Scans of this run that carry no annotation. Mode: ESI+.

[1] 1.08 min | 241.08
Ion m/z	norm. int. (%)
155.50	6
156.53	5
161.06	6
161.94	5
162.97	100
163.97	10
164.97	6
173.56	6
180.98	27
181.99	9
198.99	7
205.12	6
239.09	6
240.98	8

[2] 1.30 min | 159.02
Ion m/z	norm. int. (%)
90.48	26
97.99	42
107.00	100
108.00	10
108.49	11
116.00	82
116.51	9
117.00	17
118.00	8
125.01	9
137.00	21
138.00	8
138.49	14
146.01	44

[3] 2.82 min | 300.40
Ion m/z	norm. int. (%)
140.14	5
162.98	5
171.12	4
179.96	5
223.09	6
223.13	6
225.11	4
252.65	4
263.73	5
264.23	5
291.76	5
300.15	5
300.28	100
300.78	33

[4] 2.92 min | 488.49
Ion m/z	norm. int. (%)
183.07	7
205.12	10
219.10	8
249.11	8
273.14	7
282.15	7
417.24	7
422.60	7
424.79	7
467.06	7
472.82	8
485.25	8
488.22	7
488.30	100

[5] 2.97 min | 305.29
Ion m/z	norm. int. (%)
131.04	5
144.05	5
193.03	5
205.02	5
205.08	5
211.04	5
235.13	8
262.04	5
275.13	5
289.18	5
290.14	5
294.18	5
303.16	27
305.17	100

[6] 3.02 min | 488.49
Ion m/z	norm. int. (%)
194.97	4
203.60	4
247.94	4
263.56	4
327.21	3
381.09	4
385.25	4
386.68	4
409.22	4
413.26	16
414.26	6
470.29	14
471.29	5
488.30	100

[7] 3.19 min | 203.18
Ion m/z	norm. int. (%)
85.03	4
129.03	5
146.03	5
148.56	5
149.05	5
156.98	4
159.94	7
161.56	5
162.97	12
167.01	5
169.01	5
171.57	5
201.07	5
203.10	100

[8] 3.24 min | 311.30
Ion m/z	norm. int. (%)
153.09	5
159.11	5
162.02	5
191.07	5
193.58	5
205.08	5
221.11	9
233.12	9
244.10	5
245.12	5
260.42	5
309.16	33
311.14	6
311.18	100

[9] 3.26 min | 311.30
Ion m/z	norm. int. (%)
152.01	12
182.71	13
219.49	15
221.11	13
230.96	18
233.11	40
233.15	15
234.12	15
256.61	12
270.52	13
291.66	14
309.13	32
309.17	27
311.18	100

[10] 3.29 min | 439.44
Ion m/z	norm. int. (%)
69.62	6
99.02	6
99.08	5
137.02	5
149.24	5
158.56	5
181.08	6
230.56	9
331.99	5
366.20	5
421.25	5
437.25	19
439.23	19
439.26	100

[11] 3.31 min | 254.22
Ion m/z	norm. int. (%)
93.07	9
109.11	9
133.10	9
144.06	11
191.16	10
193.12	17
195.14	14
197.08	9
208.58	9
221.15	13
236.16	16
252.13	21
254.12	100
254.17	15

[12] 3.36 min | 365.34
Ion m/z	norm. int. (%)
169.10	12
207.15	13
213.12	12
226.95	13
274.07	12
275.16	11
287.16	13
303.16	29
304.16	12
321.16	36
349.20	31
363.18	19
363.22	20
365.19	100

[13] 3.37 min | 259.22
Ion m/z	norm. int. (%)
70.34	22
95.04	22
137.08	100
138.05	23
150.09	39
152.06	41
179.13	56
179.96	25
180.13	23
194.11	35
211.11	38
230.39	22
259.12	29
259.17	27

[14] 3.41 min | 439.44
Ion m/z	norm. int. (%)
193.09	6
223.12	8
243.92	6
258.11	8
314.14	7
344.89	6
361.07	6
377.59	7
395.24	6
419.17	6
437.22	11
437.25	20
439.19	6
439.26	100

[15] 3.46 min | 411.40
Ion m/z	norm. int. (%)
107.09	5
137.06	5
139.11	5
180.08	5
243.09	5
250.15	7
293.17	11
300.11	5
342.95	6
353.12	5
408.21	5
409.18	15
409.25	30
411.23	100

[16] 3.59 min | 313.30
Ion m/z	norm. int. (%)
65.75	9
113.06	9
124.04	10
149.06	10
155.03	12
199.04	9
213.00	9
216.66	9
219.91	9
237.14	13
249.16	9
251.12	9
311.18	10
313.18	100

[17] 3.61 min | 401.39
Ion m/z	norm. int. (%)
104.69	8
199.12	8
224.99	9
267.27	9
285.08	9
299.13	9
316.49	9
321.16	10
324.76	9
367.23	9
383.22	9
399.21	21
399.79	9
401.23	100

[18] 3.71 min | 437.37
Ion m/z	norm. int. (%)
193.12	7
235.93	6
247.10	6
251.12	9
300.09	6
349.22	7
361.09	9
387.18	9
423.03	11
435.24	12
435.27	10
435.30	6
437.19	100
437.25	26

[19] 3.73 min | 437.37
Ion m/z	norm. int. (%)
149.13	4
161.09	4
222.93	5
306.25	4
320.05	4
328.60	4
335.89	5
356.90	5
375.20	4
375.24	4
435.24	8
435.31	4
437.19	100
437.24	20

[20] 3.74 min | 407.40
Ion m/z	norm. int. (%)
58.89	7
109.07	7
111.04	6
135.05	8
237.04	7
239.85	8
259.01	7
271.10	6
340.12	7
341.22	7
359.20	8
361.21	6
405.22	20
407.24	100

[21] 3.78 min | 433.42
Ion m/z	norm. int. (%)
119.09	36
142.14	28
149.93	31
230.89	44
247.13	32
333.89	39
337.10	30
342.18	45
345.19	29
350.86	28
417.69	31
431.19	45
433.22	100
433.24	37

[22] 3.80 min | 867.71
Ion m/z	norm. int. (%)
338.23	4
406.27	4
437.20	7
438.19	4
449.25	4
453.08	5
453.17	100
454.17	26
455.16	17
455.27	4
456.17	6
456.32	4
457.32	4
672.67	4

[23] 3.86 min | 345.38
Ion m/z	norm. int. (%)
57.73	7
168.99	6
203.16	6
215.61	6
219.18	6
249.10	10
249.14	7
253.16	6
282.90	6
285.11	6
343.14	9
343.22	23
345.19	9
345.24	100

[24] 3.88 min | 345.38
Ion m/z	norm. int. (%)
129.86	6
133.14	6
158.95	6
231.14	6
251.17	6
259.07	6
265.18	7
279.10	7
305.24	5
335.46	6
343.19	12
343.22	17
345.17	10
345.24	100

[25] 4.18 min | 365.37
Ion m/z	norm. int. (%)
101.01	8
133.07	8
140.07	7
197.10	8
249.11	10
259.17	8
265.14	8
287.16	10
305.12	7
327.15	8
349.20	10
363.17	9
363.20	9
365.23	100

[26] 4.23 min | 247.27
Ion m/z	norm. int. (%)
56.43	8
93.07	8
149.07	8
151.08	8
177.09	24
188.08	8
191.11	9
192.11	8
205.12	28
219.17	14
226.61	8
236.14	8
247.13	14
247.17	100

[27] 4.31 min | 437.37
Ion m/z	norm. int. (%)
109.10	14
226.95	9
253.14	17
281.14	10
282.15	19
300.91	10
323.01	12
359.25	14
382.93	12
385.15	11
403.97	10
424.08	11
437.20	100
437.25	80

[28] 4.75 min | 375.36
Ion m/z	norm. int. (%)
125.10	3
163.86	3
180.06	3
245.91	3
268.87	3
278.07	3
289.18	4
289.22	3
290.18	5
300.71	3
301.13	4
347.56	3
373.19	10
375.21	100

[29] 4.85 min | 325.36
Ion m/z	norm. int. (%)
68.03	10
165.02	9
176.15	9
222.11	9
256.87	10
257.11	9
282.91	9
285.28	9
286.29	9
295.17	10
297.91	13
323.18	21
325.16	12
325.23	100

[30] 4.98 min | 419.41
Ion m/z	norm. int. (%)
45.29	7
149.02	6
225.05	7
225.19	7
239.15	7
287.09	7
301.18	7
319.19	7
338.13	7
343.22	9
355.64	8
400.36	10
417.26	10
419.24	100

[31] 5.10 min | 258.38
Ion m/z	norm. int. (%)
49.47	11
50.56	9
152.06	13
169.14	12
189.16	21
197.98	9
210.61	9
217.12	9
219.10	14
223.13	10
246.60	10
256.26	9
256.29	15
258.28	100

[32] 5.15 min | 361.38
Ion m/z	norm. int. (%)
133.06	6
199.12	6
209.14	7
223.17	7
237.99	7
270.58	6
281.15	7
299.17	7
316.14	6
357.24	7
359.22	29
359.25	27
361.19	15
361.23	100

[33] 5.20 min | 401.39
Ion m/z	norm. int. (%)
162.11	7
213.09	9
255.14	7
309.18	8
321.18	8
325.22	12
327.25	8
341.21	54
342.21	8
362.22	8
367.26	7
369.20	10
399.22	22
401.23	100

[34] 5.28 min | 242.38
Ion m/z	norm. int. (%)
109.06	8
127.14	9
145.06	9
151.07	9
153.02	10
159.12	8
162.97	15
168.82	10
175.44	10
179.00	11
198.13	11
203.10	8
207.12	10
242.28	100

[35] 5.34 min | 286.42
Ion m/z	norm. int. (%)
95.08	36
107.08	40
144.06	46
210.08	43
220.93	43
222.74	37
243.21	43
254.49	51
256.10	42
264.89	56
269.22	100
270.30	36
271.26	49
286.31	86

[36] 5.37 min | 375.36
Ion m/z	norm. int. (%)
107.09	6
187.11	7
207.13	6
235.14	6
263.16	7
279.19	6
289.17	6
297.98	6
307.16	7
329.17	25
330.18	9
353.64	6
373.20	63
375.21	100

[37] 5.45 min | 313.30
Ion m/z	norm. int. (%)
59.12	9
95.08	10
154.95	10
156.89	8
214.55	8
214.91	9
230.51	8
230.89	8
247.07	9
285.92	10
289.50	9
311.19	10
311.28	8
313.18	100

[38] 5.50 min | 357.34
Ion m/z	norm. int. (%)
107.05	5
158.93	5
211.09	5
216.15	7
219.06	6
242.16	5
276.47	5
289.18	7
296.87	6
312.15	14
314.94	6
321.27	6
355.19	9
357.20	100

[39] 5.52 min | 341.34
Ion m/z	norm. int. (%)
149.13	5
265.01	6
265.23	6
281.15	12
283.17	47
284.17	23
296.17	10
309.18	26
310.18	7
323.20	59
324.20	19
339.20	7
339.25	7
341.21	100

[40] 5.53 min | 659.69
Ion m/z	norm. int. (%)
214.15	9
281.15	9
283.18	9
284.18	8
305.23	12
307.16	9
309.18	12
323.20	23
324.20	10
340.20	8
341.21	100
342.21	18
389.19	10
529.24	10

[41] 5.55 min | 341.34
Ion m/z	norm. int. (%)
227.13	6
281.15	11
283.17	62
284.17	11
296.18	11
309.18	36
310.19	7
311.19	7
323.20	96
324.20	13
325.21	15
326.20	7
339.25	7
341.21	100

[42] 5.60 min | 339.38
Ion m/z	norm. int. (%)
185.08	3
196.90	3
199.15	3
206.14	3
245.60	3
246.91	3
280.07	3
281.15	4
282.16	3
283.16	8
309.18	10
323.20	8
334.46	3
339.25	100

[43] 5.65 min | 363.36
Ion m/z	norm. int. (%)
118.90	4
145.08	3
193.47	3
224.05	4
226.95	5
266.84	4
276.11	3
284.13	3
287.46	4
308.05	4
323.10	3
328.02	4
361.23	17
363.21	100

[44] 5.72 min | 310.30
Ion m/z	norm. int. (%)
80.85	8
123.08	7
125.06	7
133.10	8
136.98	8
167.98	8
194.01	8
206.92	8
248.51	8
263.17	10
270.91	7
275.07	8
279.41	7
310.18	100

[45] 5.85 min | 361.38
Ion m/z	norm. int. (%)
131.08	5
200.09	7
203.10	5
226.99	7
227.96	5
252.12	5
265.15	5
270.95	5
314.88	6
327.19	6
330.20	5
359.22	6
359.26	9
361.24	100

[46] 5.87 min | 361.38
Ion m/z	norm. int. (%)
98.77	10
128.40	9
158.96	16
214.93	10
219.11	9
226.95	12
281.15	11
299.23	14
308.56	11
316.13	9
317.90	13
359.21	28
359.26	35
361.23	100

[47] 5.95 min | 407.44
Ion m/z	norm. int. (%)
166.09	6
247.20	5
257.84	6
260.69	5
295.92	5
317.61	5
347.09	6
363.56	5
384.76	6
405.26	18
405.33	5
407.19	6
407.23	7
407.28	100

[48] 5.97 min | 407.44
Ion m/z	norm. int. (%)
195.11	3
240.05	4
254.99	3
304.79	4
340.26	4
346.93	3
349.30	4
399.69	3
405.17	4
405.23	4
405.26	10
407.17	4
407.20	5
407.28	100

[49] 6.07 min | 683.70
Ion m/z	norm. int. (%)
171.06	8
226.95	12
252.95	10
271.16	7
342.15	11
424.90	8
463.92	7
585.31	9
595.25	8
616.83	10
622.12	10
682.01	8
683.35	12
683.43	100

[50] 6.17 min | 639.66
Ion m/z	norm. int. (%)
301.14	13
325.11	4
335.11	3
359.25	4
360.22	5
361.23	6
362.23	5
363.25	5
372.90	3
405.57	4
552.79	4
569.09	4
610.56	3
639.41	100

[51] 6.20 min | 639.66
Ion m/z	norm. int. (%)
158.96	3
301.14	6
358.12	4
359.18	4
359.22	6
361.23	8
362.24	4
363.24	3
424.93	3
568.32	3
577.14	4
636.48	3
639.41	100
639.51	3

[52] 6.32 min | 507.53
Ion m/z	norm. int. (%)
127.04	2
174.15	5
226.94	3
243.12	3
259.12	2
306.85	2
332.98	2
333.13	2
394.15	3
421.21	2
439.15	3
504.30	3
507.28	4
507.33	100

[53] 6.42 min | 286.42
Ion m/z	norm. int. (%)
119.08	5
127.11	5
135.12	5
139.43	7
156.14	7
197.18	5
220.93	7
235.60	6
236.58	5
247.06	5
269.22	5
284.29	5
284.33	9
286.31	100

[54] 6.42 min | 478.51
Ion m/z	norm. int. (%)
161.09	8
173.13	8
278.90	9
279.13	9
363.20	8
409.81	8
419.17	9
434.26	11
435.02	8
435.27	11
453.52	8
475.22	9
478.32	100
478.39	8

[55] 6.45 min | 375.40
Ion m/z	norm. int. (%)
54.68	10
127.04	9
203.89	9
205.12	11
220.94	9
288.91	11
291.15	9
314.17	10
327.22	9
331.22	12
341.37	11
360.22	17
373.27	15
375.25	100

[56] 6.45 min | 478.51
Ion m/z	norm. int. (%)
146.70	8
173.07	8
232.07	7
280.89	7
281.81	7
320.48	9
351.12	7
434.26	19
435.27	12
441.09	8
462.30	7
478.26	8
478.32	100
478.47	8

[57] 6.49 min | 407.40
Ion m/z	norm. int. (%)
223.13	100
224.13	13
249.12	12
263.12	8
263.16	5
303.16	6
305.17	27
306.17	8
331.26	5
349.20	8
349.24	7
405.22	21
405.26	11
407.28	57

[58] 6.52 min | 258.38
Ion m/z	norm. int. (%)
66.03	6
135.09	7
142.08	6
159.12	6
162.16	7
177.86	6
178.99	6
190.18	6
207.07	6
219.00	8
241.90	7
256.26	7
256.30	11
258.28	100

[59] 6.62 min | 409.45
Ion m/z	norm. int. (%)
169.81	7
210.12	8
223.13	14
226.97	7
301.08	7
303.86	7
305.17	13
307.13	8
341.24	7
344.27	7
371.17	8
407.27	77
409.29	100
409.78	7

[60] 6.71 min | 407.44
Ion m/z	norm. int. (%)
129.05	4
178.55	4
223.13	11
241.98	4
292.00	4
297.15	5
305.17	33
306.17	7
317.16	5
339.60	5
349.20	4
355.86	4
405.23	7
407.27	100

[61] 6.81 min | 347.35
Ion m/z	norm. int. (%)
105.07	50
215.10	51
220.14	39
221.11	89
235.13	47
260.18	26
261.15	28
301.17	100
302.18	33
319.16	26
345.24	55
347.18	28
347.22	93
347.26	37

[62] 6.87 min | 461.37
Ion m/z	norm. int. (%)
162.02	6
273.17	6
287.22	7
293.89	6
356.12	100
357.12	44
358.12	12
373.12	8
418.39	6
425.20	6
433.82	6
434.91	8
461.18	9
461.30	6

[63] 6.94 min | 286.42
Ion m/z	norm. int. (%)
79.25	2
119.09	2
124.05	2
131.57	2
135.08	4
185.04	3
209.13	2
220.93	6
229.19	2
253.65	3
269.23	2
279.81	3
284.33	10
286.31	100

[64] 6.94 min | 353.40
Ion m/z	norm. int. (%)
107.05	7
133.06	8
157.46	7
174.09	7
197.94	9
209.15	7
265.19	10
274.89	9
300.91	7
330.65	7
333.17	7
351.15	7
351.22	8
353.27	100

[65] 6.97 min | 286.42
Ion m/z	norm. int. (%)
92.92	8
102.76	6
131.04	7
147.54	5
170.11	6
189.58	6
201.49	8
202.56	6
217.04	6
220.93	12
225.08	7
257.19	6
284.32	16
286.31	100

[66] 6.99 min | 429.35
Ion m/z	norm. int. (%)
113.13	6
144.08	5
149.05	6
226.95	20
231.14	5
297.56	7
336.89	5
340.10	7
342.32	6
357.21	6
387.16	5
391.23	6
429.18	100
429.31	13

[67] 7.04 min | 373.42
Ion m/z	norm. int. (%)
94.85	6
109.07	5
165.05	7
209.05	4
254.15	6
273.25	5
303.14	4
314.92	4
315.23	5
371.16	18
371.22	10
373.18	7
373.24	23
373.27	100

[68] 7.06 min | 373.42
Ion m/z	norm. int. (%)
67.81	3
167.10	3
229.19	3
246.47	3
262.95	3
291.77	3
301.50	3
322.63	3
329.80	3
371.16	7
371.22	3
373.16	4
373.24	17
373.27	100

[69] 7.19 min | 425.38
Ion m/z	norm. int. (%)
220.93	6
224.97	6
279.85	7
288.92	18
318.16	6
323.19	6
336.20	6
345.23	14
356.91	10
394.25	6
423.23	6
423.31	8
425.10	6
425.21	100

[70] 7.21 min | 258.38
Ion m/z	norm. int. (%)
66.41	9
103.08	8
109.10	8
164.15	8
198.99	9
213.08	8
214.93	9
236.95	7
240.26	7
241.14	7
243.10	8
250.95	8
256.25	8
258.28	100

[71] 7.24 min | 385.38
Ion m/z	norm. int. (%)
142.02	11
221.11	14
228.14	12
248.16	11
257.15	24
258.13	12
283.16	12
296.25	11
298.19	20
339.19	100
340.20	25
367.22	29
385.18	14
385.23	94

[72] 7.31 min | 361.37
Ion m/z	norm. int. (%)
223.13	12
234.16	36
235.13	79
236.13	13
273.18	11
274.19	44
275.16	10
275.20	11
303.19	8
315.19	100
316.20	17
343.22	27
359.22	12
361.23	93

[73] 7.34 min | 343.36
Ion m/z	norm. int. (%)
95.69	11
148.77	9
175.12	10
177.09	9
231.02	9
248.90	10
293.09	9
299.20	16
310.55	10
341.14	21
341.20	13
341.26	12
343.14	10
343.22	100

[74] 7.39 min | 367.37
Ion m/z	norm. int. (%)
139.96	8
152.11	6
158.96	7
184.89	6
243.97	6
247.16	9
280.74	6
320.67	6
323.72	7
325.21	7
326.22	8
328.07	7
367.18	6
367.22	100

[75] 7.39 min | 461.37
Ion m/z	norm. int. (%)
145.10	7
214.92	5
220.10	5
287.12	7
301.61	6
305.05	6
310.12	5
355.10	6
356.12	100
357.12	39
365.14	5
382.16	5
403.82	6
461.21	15

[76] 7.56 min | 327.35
Ion m/z	norm. int. (%)
134.98	6
153.79	5
184.88	8
193.93	5
210.25	6
210.62	6
217.12	6
224.59	6
270.33	6
285.28	11
286.31	9
325.16	13
325.21	8
327.23	100

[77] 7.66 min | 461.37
Ion m/z	norm. int. (%)
45.19	3
214.92	4
241.41	4
244.01	3
270.15	3
356.12	11
357.12	5
366.19	3
443.18	90
444.18	38
445.18	9
446.19	4
461.19	100
461.41	4

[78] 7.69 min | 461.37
Ion m/z	norm. int. (%)
223.09	4
297.08	3
339.15	4
356.12	9
357.13	5
406.69	4
438.90	4
443.18	61
443.25	6
444.18	36
445.18	7
446.17	6
459.18	4
461.19	100

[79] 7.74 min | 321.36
Ion m/z	norm. int. (%)
111.04	9
116.05	9
145.11	10
179.14	9
186.93	8
191.14	10
204.15	8
219.18	12
252.87	8
258.15	11
275.20	13
285.23	9
319.15	12
321.24	100

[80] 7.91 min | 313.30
Ion m/z	norm. int. (%)
64.65	7
156.73	8
182.89	7
201.05	7
229.12	7
239.12	11
246.94	7
247.07	7
247.15	8
249.10	7
273.17	7
293.91	7
309.82	7
313.18	100

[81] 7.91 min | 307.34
Ion m/z	norm. int. (%)
135.11	3
150.19	2
174.40	2
179.07	3
190.17	2
203.18	2
245.15	2
252.70	2
259.24	11
260.25	3
287.23	4
305.17	4
305.25	7
307.22	100

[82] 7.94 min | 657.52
Ion m/z	norm. int. (%)
105.07	2
243.94	2
285.19	2
309.17	2
316.00	2
452.83	2
527.33	2
534.29	2
593.24	2
594.37	2
624.30	2
637.28	2
655.26	7
657.28	100

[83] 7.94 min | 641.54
Ion m/z	norm. int. (%)
88.48	11
223.11	10
278.21	9
298.87	11
313.17	10
349.25	9
359.22	10
424.89	10
445.19	9
536.23	14
536.29	9
639.28	13
639.66	9
641.30	100

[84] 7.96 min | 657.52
Ion m/z	norm. int. (%)
186.12	2
263.12	2
387.23	2
390.27	2
403.21	2
406.35	2
459.25	2
567.33	2
577.22	2
627.92	2
637.27	2
640.29	2
655.27	5
657.28	100

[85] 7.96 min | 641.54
Ion m/z	norm. int. (%)
212.74	6
261.19	6
295.19	6
340.14	5
353.27	6
389.15	5
401.28	6
420.85	5
536.23	9
606.38	7
625.26	8
639.28	15
641.30	100
641.41	7

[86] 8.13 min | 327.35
Ion m/z	norm. int. (%)
55.39	5
68.98	6
73.38	5
237.22	5
267.27	5
282.25	5
285.28	9
286.31	6
290.12	7
305.18	6
308.90	5
325.16	8
325.27	9
327.23	100

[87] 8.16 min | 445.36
Ion m/z	norm. int. (%)
125.10	4
158.96	7
226.95	5
256.08	4
306.90	3
341.59	4
384.20	5
390.30	5
406.25	3
421.05	4
443.34	4
445.19	100
445.26	4
445.29	4

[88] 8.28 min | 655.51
Ion m/z	norm. int. (%)
329.18	3
335.26	3
357.99	3
412.13	3
414.14	4
444.18	10
485.59	3
520.32	3
552.20	8
638.27	5
645.31	4
652.98	3
655.26	100
655.39	3

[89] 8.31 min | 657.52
Ion m/z	norm. int. (%)
239.12	2
251.11	2
340.15	3
552.21	4
553.21	4
554.21	3
575.27	3
583.87	3
602.21	3
645.78	3
654.26	7
655.26	66
657.28	100
657.41	4

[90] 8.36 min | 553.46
Ion m/z	norm. int. (%)
183.14	4
213.10	4
235.91	5
339.56	4
349.90	4
419.18	5
427.24	4
479.27	4
518.37	4
518.84	5
535.11	4
545.06	4
551.39	4
553.25	100

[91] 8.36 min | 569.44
Ion m/z	norm. int. (%)
119.92	7
135.06	9
158.96	8
193.39	8
226.95	7
228.95	9
267.12	10
273.15	8
341.28	7
387.02	9
462.27	7
493.78	8
506.34	8
569.23	100

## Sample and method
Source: Cyanobacteria
MS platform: maXis
Preparation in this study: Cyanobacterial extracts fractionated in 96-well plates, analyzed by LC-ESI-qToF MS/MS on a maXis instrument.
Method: LC-ESI-qToF MS/MS, maXis
Title: Cyanobacteria
Accession: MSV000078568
